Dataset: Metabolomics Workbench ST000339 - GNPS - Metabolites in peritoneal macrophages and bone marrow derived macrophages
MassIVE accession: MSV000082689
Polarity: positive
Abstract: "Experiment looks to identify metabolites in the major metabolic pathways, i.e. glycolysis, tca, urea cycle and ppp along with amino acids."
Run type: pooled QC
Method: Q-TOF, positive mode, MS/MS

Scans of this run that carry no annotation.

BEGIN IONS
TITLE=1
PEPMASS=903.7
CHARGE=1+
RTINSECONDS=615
903.7 100
116.4 51
119.6 15
264.3 14
379.7 12
222.6 9
741.3 9
810.9 9
791.4 8
900.9 8
69.3 7
185.6 7
693.9 7
184.3 7
475.4 7
61.0 7
98.3 7
116.5 7
END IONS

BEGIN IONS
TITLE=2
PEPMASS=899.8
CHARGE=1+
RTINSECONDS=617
601.5 100
600.5 63
602.5 59
770.6 25
145.1 23
599.5 20
94.1 18
601.6 17
899.8 15
864.8 13
41.0 13
259.2 12
319.3 11
599.5 10
81.7 9
105.1 9
339.3 9
330.3 8
END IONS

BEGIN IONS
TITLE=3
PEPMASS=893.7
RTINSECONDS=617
893.7 100
151.0 27
235.1 17
401.0 15
58.2 14
622.5 12
378.4 11
70.9 11
577.3 11
288.6 11
491.3 11
740.5 10
40.5 10
353.0 10
309.5 10
189.2 10
159.1 10
557.7 10
END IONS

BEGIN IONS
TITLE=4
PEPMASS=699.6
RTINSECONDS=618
105.0 100
125.1 65
699.6 54
83.1 49
71.1 36
434.5 27
57.1 19
434.5 16
125.2 16
165.3 15
69.1 13
699.5 13
77.7 13
97.1 12
514.1 12
407.9 12
49.8 11
163.2 10
END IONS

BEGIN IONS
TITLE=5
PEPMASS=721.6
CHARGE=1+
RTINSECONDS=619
721.6 100
59.1 64
397.3 22
99.1 16
41.5 16
606.5 12
511.9 10
122.0 10
135.1 9
132.7 9
66.3 9
412.2 8
721.8 8
135.2 7
313.7 7
424.6 7
53.2 7
108.9 7
END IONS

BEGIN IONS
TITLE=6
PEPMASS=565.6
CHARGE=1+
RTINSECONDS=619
282.3 100
312.4 94
299.3 53
95.1 52
327.3 36
310.3 36
309.3 35
565.6 33
311.3 29
309.3 25
70.0 22
565.7 17
50.2 17
89.8 17
78.5 16
330.7 15
502.2 15
506.2 15
END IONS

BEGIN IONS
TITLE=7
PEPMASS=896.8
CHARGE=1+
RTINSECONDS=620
551.5 100
551.5 75
313.3 60
293.2 46
237.2 38
157.4 35
896.6 28
310.2 26
135.9 26
131.4 25
175.1 24
123.1 22
85.1 22
313.3 21
158.4 18
896.8 17
377.3 17
741.3 17
END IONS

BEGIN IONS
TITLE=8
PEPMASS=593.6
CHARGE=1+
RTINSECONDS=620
310.3 100
593.6 86
309.3 80
282.3 70
194.8 59
327.3 58
575.6 52
61.1 39
593.5 34
221.1 33
455.8 28
41.1 25
529.9 23
359.9 23
56.5 21
346.5 19
199.6 18
62.5 18
END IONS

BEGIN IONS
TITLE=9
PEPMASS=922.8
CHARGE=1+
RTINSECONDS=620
923.0 100
577.5 59
167.9 56
922.8 49
85.1 31
311.3 30
71.1 25
779.8 24
649.5 23
922.5 21
322.0 18
313.3 17
922.7 15
254.9 14
269.2 14
575.5 13
910.4 12
108.7 12
END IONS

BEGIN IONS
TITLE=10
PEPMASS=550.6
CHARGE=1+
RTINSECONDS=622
550.6 100
55.2 18
511.4 16
281.4 14
473.8 12
511.4 11
381.6 11
161.1 11
550.5 10
238.5 10
90.1 9
298.3 9
95.4 9
257.0 9
390.8 8
111.7 8
326.3 8
445.6 8
END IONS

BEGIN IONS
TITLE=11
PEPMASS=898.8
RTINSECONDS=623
599.5 100
858.1 85
159.4 59
601.5 52
335.4 37
583.5 36
604.0 32
525.5 30
299.3 27
625.5 27
881.7 27
82.0 26
603.6 24
603.5 24
416.4 20
135.5 18
79.4 18
575.5 17
END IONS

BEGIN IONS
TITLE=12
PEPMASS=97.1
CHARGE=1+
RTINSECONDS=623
97.1 100
42.0 21
42.1 13
42.9 13
97.1 13
43.8 11
73.1 11
85.2 10
65.0 9
67.0 9
END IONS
